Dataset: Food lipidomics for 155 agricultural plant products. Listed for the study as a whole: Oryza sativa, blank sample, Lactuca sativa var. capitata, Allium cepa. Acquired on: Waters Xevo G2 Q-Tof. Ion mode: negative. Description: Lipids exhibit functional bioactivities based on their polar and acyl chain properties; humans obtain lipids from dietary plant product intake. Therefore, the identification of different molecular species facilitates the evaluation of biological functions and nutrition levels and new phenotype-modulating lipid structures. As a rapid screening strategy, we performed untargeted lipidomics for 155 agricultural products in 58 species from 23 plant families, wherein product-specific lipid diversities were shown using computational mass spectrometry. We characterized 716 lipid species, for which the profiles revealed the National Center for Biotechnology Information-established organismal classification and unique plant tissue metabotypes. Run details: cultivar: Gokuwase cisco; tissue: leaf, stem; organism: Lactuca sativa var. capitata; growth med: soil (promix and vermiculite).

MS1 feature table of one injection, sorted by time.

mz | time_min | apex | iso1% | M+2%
142.8793 | 10.01 | 1.8e2 | - | -
124.0534 | 10.03 | 2.4e2 | - | -
142.8835 | 10.03 | 2.7e2 | - | -
938.5461 | 10.04 | 2.6e2 | - | -
698.4852 | 10.04 | 1.6e2 | - | -
322.7160 | 10.04 | 3.1e2 | - | -
951.5065 | 10.05 | 1.9e2 | - | -
672.4640 | 10.05 | 3.8e2 | - | -
130.0396 | 10.05 | 2.5e2 | - | -
693.4535 | 10.06 | 6.3e2 | 52 | -
696.4712 | 10.06 | 4.0e2 | - | -
142.8795 | 10.06 | 2.4e2 | - | -
939.5349 | 10.08 | 2.1e2 | - | -
485.2846 | 10.08 | 1.8e2 | - | -
144.8802 | 10.08 | 4.2e2 | - | -
199.8040 | 10.08 | 3.2e2 | - | -
124.0501 | 10.09 | 2.1e2 | - | -
123.0555 | 10.09 | 1.9e2 | - | -
693.4484 | 10.10 | 6.2e2 | - | -
672.4725 | 10.10 | 3.2e2 | - | -
669.4495 | 10.10 | 5.2e2 | 64 | -
789.4041 | 10.10 | 1.7e2 | - | -
952.5101 | 10.10 | 1.5e2 | - | -
697.4911 | 10.10 | 2.6e2 | - | -
124.0538 | 10.10 | 1.7e2 | - | -
197.8176 | 10.11 | 2.5e2 | - | -
106.0406 | 10.12 | 2.3e2 | - | -
134.0361 | 10.12 | 1.9e2 | - | -
322.7124 | 10.12 | 1.8e2 | - | -
793.4448 | 10.13 | 2.8e2 | - | -
197.8081 | 10.13 | 2.6e2 | - | -
938.5383 | 10.14 | 6.7e2 | - | -
669.4621 | 10.16 | 4.0e2 | - | -
123.0559 | 10.16 | 1.8e2 | - | -
142.8810 | 10.17 | 2.3e2 | - | -
144.8866 | 10.17 | 1.9e2 | - | -
146.9675 | 10.18 | 2.3e2 | - | -
219.8500 | 10.18 | 2.8e2 | - | -
697.4850 | 10.18 | 4.0e2 | - | -
322.7184 | 10.19 | 3.7e2 | - | -
195.8115 | 10.19 | 2.9e2 | - | -
187.9418 | 10.20 | 2.9e2 | - | -
670.4575 | 10.20 | 2.0e2 | - | -
672.4793 | 10.20 | 3.9e2 | 64 | -
938.5349 | 10.20 | 2.2e2 | - | -
136.0505 | 10.20 | 1.6e2 | - | -
197.8104 | 10.21 | 2.2e2 | - | -
692.4353 | 10.21 | 1.6e2 | - | -
106.0405 | 10.21 | 1.6e2 | - | -
693.4506 | 10.22 | 6.2e2 | - | -
485.2884 | 10.22 | 3.1e2 | - | -
697.4816 | 10.22 | 2.8e2 | - | -
123.0600 | 10.22 | 1.9e2 | - | -
696.4785 | 10.23 | 3.1e2 | - | -
144.8827 | 10.24 | 3.9e2 | - | -
142.8800 | 10.24 | 1.7e2 | - | -
791.4115 | 10.25 | 1.6e2 | - | -
691.4265 | 10.25 | 1.5e2 | - | -
322.7173 | 10.25 | 3.2e2 | - | -
756.4461 | 10.25 | 2.3e2 | - | -
670.4410 | 10.26 | 3.7e2 | - | -
694.4510 | 10.27 | 4.2e2 | - | -
121.0396 | 10.27 | 1.5e2 | - | -
146.9689 | 10.27 | 2.8e2 | - | -
124.0516 | 10.27 | 1.9e2 | - | -
758.4590 | 10.28 | 2.2e2 | - | -
937.5378 | 10.30 | 4.0e2 | - | -
219.8453 | 10.31 | 3.4e2 | - | -
781.4482 | 10.31 | 2.1e2 | - | -
691.4418 | 10.32 | 3.6e2 | - | -
106.0440 | 10.32 | 2.4e2 | - | -
702.7308 | 10.32 | 2.0e2 | - | -
182.8360 | 10.32 | 1.7e2 | - | -
324.7221 | 10.34 | 2.6e2 | - | -
322.7150 | 10.34 | 3.0e2 | - | -
318.7077 | 10.34 | 1.6e2 | - | -
144.8833 | 10.35 | 3.6e2 | - | -
139.0058 | 10.35 | 1.6e2 | - | -
221.8437 | 10.35 | 1.6e2 | - | -
694.4535 | 10.35 | 3.9e2 | - | -
133.0469 | 10.35 | 2.8e2 | - | -
697.4841 | 10.35 | 2.7e2 | - | -
696.4599 | 10.36 | 3.2e2 | - | -
669.4629 | 10.38 | 3.5e2 | - | -
199.8051 | 10.38 | 2.8e2 | - | -
134.0376 | 10.38 | 1.9e2 | - | -
123.0557 | 10.38 | 1.6e2 | - | -
124.0513 | 10.39 | 2.1e2 | - | -
756.4520 | 10.39 | 2.0e2 | - | -
150.0703 | 10.39 | 1.9e2 | - | -
144.8799 | 10.40 | 3.7e2 | - | -
318.7241 | 10.40 | 1.5e2 | - | -
139.0062 | 10.40 | 1.5e2 | - | -
187.9449 | 10.40 | 2.1e2 | - | -
951.5025 | 10.41 | 1.9e2 | - | -
197.8132 | 10.42 | 3.5e2 | - | -
134.0332 | 10.42 | 1.7e2 | - | -
144.8823 | 10.42 | 3.3e2 | - | -
951.5272 | 10.42 | 2.7e2 | - | -
199.8080 | 10.42 | 2.6e2 | - | -
